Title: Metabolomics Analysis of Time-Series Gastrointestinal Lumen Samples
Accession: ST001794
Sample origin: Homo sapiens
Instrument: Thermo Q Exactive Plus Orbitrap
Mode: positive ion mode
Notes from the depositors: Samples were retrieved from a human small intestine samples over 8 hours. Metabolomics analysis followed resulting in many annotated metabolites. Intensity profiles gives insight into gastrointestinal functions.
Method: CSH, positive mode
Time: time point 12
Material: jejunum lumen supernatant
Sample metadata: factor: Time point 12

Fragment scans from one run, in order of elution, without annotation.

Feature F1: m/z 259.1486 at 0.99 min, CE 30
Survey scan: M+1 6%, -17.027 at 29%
m/z: 73.0957, height: 7202
m/z: 91.9947, height: 9999
m/z: 99.8918, height: 8114
m/z: 131.0865, height: 8720

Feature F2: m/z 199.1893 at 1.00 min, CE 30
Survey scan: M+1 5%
m/z: 74.0965, height: 90
m/z: 199.1894, height: 9999

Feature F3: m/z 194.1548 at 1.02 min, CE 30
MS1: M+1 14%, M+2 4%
m/z: 98.0604, height: 114
m/z: 135.0447, height: 606
m/z: 194.1547, height: 9999

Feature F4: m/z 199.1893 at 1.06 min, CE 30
m/z: 74.0966, height: 104
m/z: 196.6523, height: 137
m/z: 199.1894, height: 9999

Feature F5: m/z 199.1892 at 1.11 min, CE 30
m/z: 74.0966, height: 126
m/z: 199.1894, height: 9999

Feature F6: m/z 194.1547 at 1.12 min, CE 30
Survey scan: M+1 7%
m/z: 84.0447, height: 82
m/z: 98.0601, height: 85
m/z: 135.0446, height: 590
m/z: 194.1546, height: 9999

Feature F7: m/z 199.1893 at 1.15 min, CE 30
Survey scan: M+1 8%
m/z: 74.0966, height: 87
m/z: 199.1895, height: 9999

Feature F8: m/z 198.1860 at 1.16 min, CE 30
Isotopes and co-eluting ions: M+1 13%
m/z: 83.0857, height: 85
m/z: 97.1014, height: 60
m/z: 198.1860, height: 9999

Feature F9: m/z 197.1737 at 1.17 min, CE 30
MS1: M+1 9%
m/z: 197.1305, height: 90
m/z: 197.1391, height: 51
m/z: 197.1738, height: 9999
m/z: 197.2301, height: 63

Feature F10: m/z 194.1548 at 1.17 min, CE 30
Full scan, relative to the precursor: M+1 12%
m/z: 98.0603, height: 104
m/z: 135.0446, height: 585
m/z: 194.1547, height: 9999

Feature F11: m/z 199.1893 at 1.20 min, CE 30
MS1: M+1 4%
m/z: 74.0966, height: 95
m/z: 100.0758, height: 70
m/z: 199.1895, height: 9999

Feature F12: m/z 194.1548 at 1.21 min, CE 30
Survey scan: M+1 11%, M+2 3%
m/z: 84.0446, height: 87
m/z: 98.0604, height: 50
m/z: 135.0446, height: 648
m/z: 194.1547, height: 9999

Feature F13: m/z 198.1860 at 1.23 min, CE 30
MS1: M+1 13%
m/z: 83.0856, height: 74
m/z: 97.1014, height: 61
m/z: 198.1860, height: 9999

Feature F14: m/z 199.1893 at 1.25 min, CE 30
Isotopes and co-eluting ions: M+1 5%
m/z: 74.0966, height: 132
m/z: 83.0858, height: 62
m/z: 199.1895, height: 9999

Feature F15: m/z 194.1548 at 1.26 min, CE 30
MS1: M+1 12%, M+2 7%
m/z: 98.0605, height: 73
m/z: 135.0445, height: 545
m/z: 194.1547, height: 9999

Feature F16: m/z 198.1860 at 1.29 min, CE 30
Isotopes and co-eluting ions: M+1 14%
m/z: 83.0859, height: 73
m/z: 97.1016, height: 60
m/z: 198.1860, height: 9999

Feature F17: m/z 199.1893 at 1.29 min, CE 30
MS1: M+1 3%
m/z: 74.0967, height: 105
m/z: 199.1894, height: 9999

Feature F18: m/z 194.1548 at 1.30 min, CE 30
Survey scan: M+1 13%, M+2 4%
m/z: 98.0603, height: 93
m/z: 135.0446, height: 523
m/z: 194.1546, height: 9999

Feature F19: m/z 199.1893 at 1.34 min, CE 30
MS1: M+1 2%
m/z: 74.0966, height: 82
m/z: 199.1894, height: 9999

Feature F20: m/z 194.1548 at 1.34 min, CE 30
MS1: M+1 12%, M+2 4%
m/z: 98.0604, height: 103
m/z: 135.0445, height: 593
m/z: 194.1547, height: 9999

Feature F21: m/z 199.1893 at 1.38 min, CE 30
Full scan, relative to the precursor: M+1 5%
m/z: 74.0968, height: 97
m/z: 199.1894, height: 9999

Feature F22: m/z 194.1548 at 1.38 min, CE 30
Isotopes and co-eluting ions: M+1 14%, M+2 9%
m/z: 98.0603, height: 84
m/z: 135.0444, height: 666
m/z: 194.1546, height: 9999

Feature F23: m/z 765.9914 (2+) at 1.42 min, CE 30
m/z: 86.0967, height: 1097
m/z: 104.1073, height: 9999
m/z: 146.9825, height: 1105
m/z: 196.9271, height: 638
m/z: 313.2753, height: 628
m/z: 459.2497, height: 7924
m/z: 460.2531, height: 563
m/z: 518.3234, height: 9633
m/z: 519.3254, height: 802
m/z: 1013.6633, height: 1003

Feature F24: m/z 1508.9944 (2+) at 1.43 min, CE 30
m/z: 86.0968, height: 1033
m/z: 104.1074, height: 9999
m/z: 146.9823, height: 647
m/z: 313.2757, height: 492
m/z: 459.2499, height: 7699
m/z: 510.3573, height: 494
m/z: 518.3237, height: 7646
m/z: 599.4438, height: 269
m/z: 1013.6584, height: 5234
m/z: 1508.9919, height: 1538

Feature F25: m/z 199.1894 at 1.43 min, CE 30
m/z: 74.0965, height: 93
m/z: 125.0006, height: 92
m/z: 199.1895, height: 9999

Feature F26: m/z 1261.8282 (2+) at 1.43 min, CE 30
m/z: 86.0967, height: 1150
m/z: 104.1074, height: 9999
m/z: 146.9824, height: 907
m/z: 313.2751, height: 500
m/z: 459.2498, height: 7079
m/z: 460.2536, height: 1002
m/z: 518.3238, height: 7255
m/z: 519.3278, height: 1327
m/z: 1013.6578, height: 3669
m/z: 1014.6613, height: 1494

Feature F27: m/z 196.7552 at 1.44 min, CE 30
m/z: 81.0703, height: 7091
m/z: 84.0447, height: 9999
m/z: 95.0859, height: 8232

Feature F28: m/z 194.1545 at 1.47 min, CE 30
m/z: 98.0603, height: 91
m/z: 135.0446, height: 383
m/z: 194.1547, height: 9999

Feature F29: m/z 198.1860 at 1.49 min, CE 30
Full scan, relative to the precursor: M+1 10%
m/z: 83.0857, height: 80
m/z: 97.1015, height: 52
m/z: 198.1860, height: 9999

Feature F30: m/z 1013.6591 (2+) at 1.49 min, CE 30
m/z: 86.0967, height: 1236
m/z: 104.1073, height: 9999
m/z: 146.9823, height: 1099
m/z: 313.2749, height: 666
m/z: 459.2497, height: 8691
m/z: 518.3235, height: 9228
m/z: 1013.6581, height: 2917

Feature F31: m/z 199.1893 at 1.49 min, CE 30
m/z: 74.0969, height: 123
m/z: 83.0858, height: 68
m/z: 199.1895, height: 9999

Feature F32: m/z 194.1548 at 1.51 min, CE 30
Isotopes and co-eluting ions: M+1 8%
m/z: 98.0603, height: 112
m/z: 135.0446, height: 563
m/z: 194.1547, height: 9999

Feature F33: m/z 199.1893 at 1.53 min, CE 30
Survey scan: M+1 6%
m/z: 74.0967, height: 113
m/z: 84.0891, height: 67
m/z: 100.0757, height: 68
m/z: 199.1895, height: 9999

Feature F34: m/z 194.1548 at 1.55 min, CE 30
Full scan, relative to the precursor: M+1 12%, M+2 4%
m/z: 98.0604, height: 98
m/z: 135.0444, height: 544
m/z: 194.1547, height: 9999

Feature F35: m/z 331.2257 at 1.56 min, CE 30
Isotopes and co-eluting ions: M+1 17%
m/z: 98.9192, height: 65
m/z: 331.2256, height: 9999

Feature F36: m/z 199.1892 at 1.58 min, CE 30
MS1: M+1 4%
m/z: 74.0966, height: 129
m/z: 199.1895, height: 9999

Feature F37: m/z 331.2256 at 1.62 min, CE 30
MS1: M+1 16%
m/z: 197.0017, height: 123
m/z: 331.2256, height: 9999

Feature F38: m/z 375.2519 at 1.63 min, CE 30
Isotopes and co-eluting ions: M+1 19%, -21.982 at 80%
m/z: 249.1111, height: 120
m/z: 375.2517, height: 9999

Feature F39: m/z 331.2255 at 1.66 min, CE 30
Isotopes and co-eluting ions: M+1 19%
m/z: 331.1331, height: 82
m/z: 331.2256, height: 9999

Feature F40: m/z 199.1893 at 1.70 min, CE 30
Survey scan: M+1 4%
m/z: 74.0967, height: 93
m/z: 199.1895, height: 9999

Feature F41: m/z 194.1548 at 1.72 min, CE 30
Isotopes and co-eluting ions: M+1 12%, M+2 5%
m/z: 98.0602, height: 87
m/z: 135.0445, height: 554
m/z: 194.1547, height: 9999

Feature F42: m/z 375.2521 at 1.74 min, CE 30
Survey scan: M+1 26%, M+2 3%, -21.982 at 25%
m/z: 375.2519, height: 9999

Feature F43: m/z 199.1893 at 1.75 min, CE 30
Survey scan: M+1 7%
m/z: 74.0967, height: 107
m/z: 199.1895, height: 9999

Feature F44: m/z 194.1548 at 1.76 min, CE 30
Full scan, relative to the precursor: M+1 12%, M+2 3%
m/z: 135.0444, height: 626
m/z: 194.1547, height: 9999

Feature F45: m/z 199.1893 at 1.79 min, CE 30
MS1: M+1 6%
m/z: 74.0966, height: 113
m/z: 199.1894, height: 9999

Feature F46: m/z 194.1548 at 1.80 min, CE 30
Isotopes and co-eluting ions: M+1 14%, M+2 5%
m/z: 98.0604, height: 128
m/z: 135.0446, height: 581
m/z: 194.1547, height: 9999

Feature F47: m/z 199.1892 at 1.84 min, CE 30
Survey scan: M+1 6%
m/z: 74.0966, height: 117
m/z: 196.7776, height: 52
m/z: 199.1894, height: 9999

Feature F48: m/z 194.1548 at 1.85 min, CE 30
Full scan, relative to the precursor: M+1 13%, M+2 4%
m/z: 98.0604, height: 90
m/z: 135.0445, height: 587
m/z: 194.1547, height: 9999

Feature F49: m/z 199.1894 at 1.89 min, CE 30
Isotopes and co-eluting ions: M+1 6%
m/z: 74.0967, height: 92
m/z: 199.1895, height: 9999

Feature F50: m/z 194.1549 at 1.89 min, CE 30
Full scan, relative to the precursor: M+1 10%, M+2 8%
m/z: 98.0603, height: 93
m/z: 135.0446, height: 585
m/z: 194.1547, height: 9999

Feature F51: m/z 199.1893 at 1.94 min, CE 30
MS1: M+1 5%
m/z: 74.0965, height: 117
m/z: 199.1894, height: 9999

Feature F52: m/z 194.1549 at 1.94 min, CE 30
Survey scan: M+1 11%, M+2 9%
m/z: 98.0602, height: 88
m/z: 135.0445, height: 529
m/z: 194.1547, height: 9999

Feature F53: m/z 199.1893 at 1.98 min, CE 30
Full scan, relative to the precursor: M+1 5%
m/z: 74.0966, height: 134
m/z: 199.1894, height: 9999

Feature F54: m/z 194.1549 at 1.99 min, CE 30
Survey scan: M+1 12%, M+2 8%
m/z: 98.0604, height: 96
m/z: 135.0445, height: 620
m/z: 194.1547, height: 9999

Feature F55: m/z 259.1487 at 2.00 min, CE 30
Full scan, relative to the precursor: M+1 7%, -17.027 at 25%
m/z: 77.0687, height: 8865
m/z: 80.9483, height: 7945
m/z: 89.3246, height: 9266
m/z: 110.5066, height: 7627
m/z: 135.8144, height: 8028
m/z: 153.6132, height: 9999

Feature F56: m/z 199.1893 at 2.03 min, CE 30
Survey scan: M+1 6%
m/z: 74.0965, height: 96
m/z: 199.1895, height: 9999

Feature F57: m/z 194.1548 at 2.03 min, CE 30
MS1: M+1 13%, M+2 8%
m/z: 135.0446, height: 587
m/z: 194.1546, height: 9999

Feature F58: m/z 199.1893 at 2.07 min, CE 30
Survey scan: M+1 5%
m/z: 74.0966, height: 110
m/z: 100.0758, height: 74
m/z: 199.1895, height: 9999

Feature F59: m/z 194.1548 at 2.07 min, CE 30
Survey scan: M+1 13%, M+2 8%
m/z: 98.0601, height: 99
m/z: 135.0446, height: 594
m/z: 194.1547, height: 9999

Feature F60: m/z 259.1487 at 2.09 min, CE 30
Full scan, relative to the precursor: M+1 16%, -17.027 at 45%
m/z: 72.7688, height: 2619
m/z: 121.2681, height: 2527
m/z: 166.4032, height: 2493
m/z: 198.1891, height: 2921
m/z: 198.2070, height: 9999
